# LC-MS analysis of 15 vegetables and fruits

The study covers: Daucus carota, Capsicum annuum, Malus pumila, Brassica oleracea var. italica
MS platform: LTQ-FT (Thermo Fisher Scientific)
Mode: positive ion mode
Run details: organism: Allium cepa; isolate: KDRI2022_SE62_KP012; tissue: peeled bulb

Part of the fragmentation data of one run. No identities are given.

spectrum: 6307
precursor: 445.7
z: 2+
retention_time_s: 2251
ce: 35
masses: [146.0,156.9,164.9,182.0,185.0,217.0,245.0,282.7,286.1,330.2,346.2,353.8,355.2,379.9,386.2,401.3,402.3,405.9,414.0,414.7,415.3,422.8,428.5,436.7,437.4,525.2,526.3,583.4,638.3,706.0,707.2,709.2,710.3,771.2]
heights: [44,214,102,245,421,31,237,34,170,123,74,343,227,73,113,73,981,92,68,117,31,1000,31,314,71,381,53,33,32,619,136,188,55,33]

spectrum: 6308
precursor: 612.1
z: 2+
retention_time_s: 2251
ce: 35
masses: [408.0,483.1,594.2]
heights: [1000,881,56]

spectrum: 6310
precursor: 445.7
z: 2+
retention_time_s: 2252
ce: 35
masses: [145.9,157.1,164.9,182.1,184.9,186.0,245.0,282.9,286.1,330.2,346.3,353.8,355.3,380.0,386.3,392.0,401.3,402.3,403.3,406.0,414.9,422.9,423.7,436.9,497.3,525.1,526.0,638.3,706.1,707.1,709.3,710.4]
heights: [50,194,54,286,448,35,197,34,160,83,64,353,205,87,42,58,37,1000,37,63,104,941,45,326,31,331,75,69,521,133,198,55]

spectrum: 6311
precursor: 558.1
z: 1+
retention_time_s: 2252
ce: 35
masses: [209.0,255.0,256.2,307.0,321.0,339.0,340.0,380.1,393.2,429.0,450.2,468.0,469.0,483.1,495.1,540.2]
heights: [53,39,39,42,790,271,52,63,88,1000,39,547,178,245,32,45]

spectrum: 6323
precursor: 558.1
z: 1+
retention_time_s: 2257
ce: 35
masses: [209.0,307.0,321.0,339.0,340.1,380.1,393.1,429.0,450.1,468.0,469.0,483.0,495.0,540.1]
heights: [57,41,818,273,37,48,78,1000,42,455,206,276,42,41]

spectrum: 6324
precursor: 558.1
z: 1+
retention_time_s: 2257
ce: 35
masses: [208.9,306.9,321.0,322.1,339.0,340.2,380.0,393.1,394.1,429.0,430.0,450.1,468.1,469.1,470.0,483.0,484.0,540.0]
heights: [43,34,737,147,229,86,40,57,35,1000,204,31,429,296,49,256,79,32]

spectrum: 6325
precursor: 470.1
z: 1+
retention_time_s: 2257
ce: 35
masses: [211.0,251.1,340.9,380.1,395.1,452.3]
heights: [34,583,636,1000,39,39]

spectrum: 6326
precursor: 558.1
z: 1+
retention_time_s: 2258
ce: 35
masses: [176.8,209.0,210.9,255.1,289.2,307.1,321.0,322.1,323.0,339.1,340.2,341.0,342.1,380.1,394.1,395.1,429.0,430.1,431.1,452.1,468.1,469.1,470.1,471.1,484.0,485.1,497.1,542.1]
heights: [41,45,51,46,41,40,388,247,750,140,135,243,43,39,32,54,166,470,1000,52,140,201,521,155,112,308,47,62]

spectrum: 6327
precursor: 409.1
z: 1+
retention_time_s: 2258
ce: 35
masses: [152.9,247.1,391.1]
heights: [31,1000,37]

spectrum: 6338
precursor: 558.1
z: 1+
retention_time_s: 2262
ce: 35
masses: [208.9,321.1,322.1,339.0,340.0,380.1,393.1,429.0,430.1,450.1,468.0,469.0,470.1,483.0,484.0,495.0,540.0]
heights: [43,657,115,239,86,40,55,1000,159,35,377,220,34,227,49,32,31]

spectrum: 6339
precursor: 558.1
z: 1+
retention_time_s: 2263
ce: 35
masses: [209.0,255.2,257.2,307.0,321.0,322.0,323.0,339.0,340.0,341.0,342.1,394.1,395.1,429.1,430.1,431.0,452.2,468.1,469.1,470.1,470.9,483.2,484.1,485.1,496.1,497.1,541.1,542.1]
heights: [41,35,37,38,451,302,709,125,131,231,40,36,68,192,644,1000,35,126,272,469,130,38,143,264,39,54,30,43]

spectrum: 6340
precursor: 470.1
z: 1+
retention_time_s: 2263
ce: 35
masses: [210.9,251.1,340.9,380.0,451.9]
heights: [37,633,727,1000,34]

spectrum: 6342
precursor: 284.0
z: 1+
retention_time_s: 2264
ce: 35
masses: [153.9,222.1,223.1,226.9,228.9,239.3,247.3,265.3,266.0]
heights: [366,35,43,83,43,59,38,290,1000]

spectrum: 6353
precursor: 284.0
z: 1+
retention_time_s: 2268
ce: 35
masses: [153.9,228.8,240.2,265.2,265.8]
heights: [311,32,33,190,1000]

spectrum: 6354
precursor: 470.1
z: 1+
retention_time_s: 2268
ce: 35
masses: [210.9,251.0,340.9,380.1,395.2,452.0]
heights: [32,632,754,1000,55,34]

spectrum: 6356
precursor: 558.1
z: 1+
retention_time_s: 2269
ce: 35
masses: [208.9,321.0,322.1,339.0,340.0,393.1,394.2,429.0,430.1,450.1,468.1,469.1,470.0,483.0,484.1,494.8,540.1]
heights: [57,604,149,503,184,67,30,1000,261,51,656,352,31,215,73,42,36]

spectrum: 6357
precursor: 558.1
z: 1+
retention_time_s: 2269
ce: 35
masses: [211.0,256.1,257.2,321.1,322.1,323.0,339.1,340.1,341.1,380.1,393.0,394.3,395.2,429.2,430.0,431.0,451.3,452.2,468.0,469.2,470.1,471.0,484.1,485.1,497.1,541.2]
heights: [30,47,36,299,240,367,248,188,652,41,57,59,48,161,246,1000,42,50,266,253,854,139,96,185,42,31]

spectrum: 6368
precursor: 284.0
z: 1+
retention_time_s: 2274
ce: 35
masses: [153.9,265.8]
heights: [197,1000]

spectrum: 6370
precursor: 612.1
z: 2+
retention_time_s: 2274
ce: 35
masses: [288.1,408.1,450.2,483.1,594.3]
heights: [56,331,88,1000,50]

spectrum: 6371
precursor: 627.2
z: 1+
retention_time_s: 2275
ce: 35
masses: [303.0,465.1]
heights: [818,1000]

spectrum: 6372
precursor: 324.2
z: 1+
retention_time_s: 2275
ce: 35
masses: [212.1,268.1]
heights: [42,1000]

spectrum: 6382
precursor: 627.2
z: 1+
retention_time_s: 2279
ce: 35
masses: [303.1,465.2]
heights: [819,1000]

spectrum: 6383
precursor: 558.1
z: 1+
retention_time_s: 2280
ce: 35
masses: [321.0,339.0,429.0,468.0]
heights: [33,1000,327,893]

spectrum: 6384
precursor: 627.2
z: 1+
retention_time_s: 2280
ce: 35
masses: [303.0,304.1,465.1,466.1]
heights: [506,559,402,1000]

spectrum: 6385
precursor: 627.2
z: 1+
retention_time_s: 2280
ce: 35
masses: [303.1,304.1,305.1,465.1,466.1,467.1]
heights: [494,321,431,352,392,1000]

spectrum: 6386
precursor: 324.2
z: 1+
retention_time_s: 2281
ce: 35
masses: [212.1,268.1]
heights: [31,1000]

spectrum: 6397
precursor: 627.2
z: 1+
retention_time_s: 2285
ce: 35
masses: [303.0,465.0]
heights: [800,1000]

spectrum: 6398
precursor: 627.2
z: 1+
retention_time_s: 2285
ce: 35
masses: [303.1,304.1,465.1,466.1]
heights: [545,603,347,1000]

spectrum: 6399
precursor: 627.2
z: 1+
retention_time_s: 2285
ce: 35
masses: [303.1,304.1,305.0,465.1,466.1,467.1]
heights: [535,455,496,264,540,1000]

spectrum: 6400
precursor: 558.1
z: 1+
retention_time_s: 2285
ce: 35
masses: [339.0,429.0,468.0]
heights: [1000,371,867]

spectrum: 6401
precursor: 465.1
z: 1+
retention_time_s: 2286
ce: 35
masses: [303.1]
heights: [1000]

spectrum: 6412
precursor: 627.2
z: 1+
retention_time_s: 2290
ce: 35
masses: [303.1,304.1,465.1,466.0]
heights: [557,586,361,1000]

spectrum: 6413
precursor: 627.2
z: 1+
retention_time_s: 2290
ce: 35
masses: [303.1,304.1,305.1,465.1,466.1,467.1]
heights: [553,437,433,305,482,1000]

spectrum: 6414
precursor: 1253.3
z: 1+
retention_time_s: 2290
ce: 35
masses: [1159.7]
heights: [1000]

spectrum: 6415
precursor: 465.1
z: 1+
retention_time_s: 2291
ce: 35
masses: [303.1]
heights: [1000]

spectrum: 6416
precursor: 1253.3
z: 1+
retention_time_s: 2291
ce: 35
masses: [465.1,619.8,627.3,637.4,954.0]
heights: [377,364,1000,120,157]

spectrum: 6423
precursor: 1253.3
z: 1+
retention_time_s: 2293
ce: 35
masses: [665.2,816.3]
heights: [1000,238]

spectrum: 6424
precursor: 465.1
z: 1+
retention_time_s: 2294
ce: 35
masses: [303.1]
heights: [1000]

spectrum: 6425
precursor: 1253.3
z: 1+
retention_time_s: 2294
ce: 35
masses: [465.0,627.0,735.3,738.5,1090.5]
heights: [97,1000,187,114,430]

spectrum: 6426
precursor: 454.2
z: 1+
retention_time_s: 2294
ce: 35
masses: [166.0,199.0,289.2,346.1,364.1,436.0]
heights: [59,47,33,80,1000,55]
